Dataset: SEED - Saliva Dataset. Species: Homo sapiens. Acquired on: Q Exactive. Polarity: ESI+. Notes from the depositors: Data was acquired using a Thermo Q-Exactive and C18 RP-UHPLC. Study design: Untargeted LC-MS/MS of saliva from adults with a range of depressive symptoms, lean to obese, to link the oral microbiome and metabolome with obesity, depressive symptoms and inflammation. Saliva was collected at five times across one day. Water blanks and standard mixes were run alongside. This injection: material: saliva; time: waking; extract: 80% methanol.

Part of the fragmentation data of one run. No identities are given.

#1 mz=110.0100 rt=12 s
68.9826:36%
69.9833:3%
82.0141:19%
86.9929:57%
87.9936:5%
100.0245:63%
101.0252:5%
105.0035:100%
106.0041:8%

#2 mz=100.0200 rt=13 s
58.9538:3%
58.9983:69%
59.9991:6%
77.0086:46%
78.0094:4%
82.0140:100%
83.0145:8%
95.0190:8%

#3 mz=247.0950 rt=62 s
70.0656:11%
72.0813:9%
86.0968:7%
97.0594:5%
120.0810:5%
121.0657:6%
187.0862:6%
206.8967:5%
229.0996:11%
230.1289:6%
247.0915:100%

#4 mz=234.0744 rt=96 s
72.0810:6%
216.1154:10%
234.0741:100%

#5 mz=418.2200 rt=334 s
119.0859:100%
120.0892:65%
121.0925:17%

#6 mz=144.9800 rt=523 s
62.9296:19%
103.9557:11%
121.9664:100%
144.9825:5%

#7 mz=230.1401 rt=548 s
109.8462:6%
148.0869:13%
149.0825:8%
230.1420:100%

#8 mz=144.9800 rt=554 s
62.9296:20%
103.9558:10%
121.9664:100%
144.9824:5%
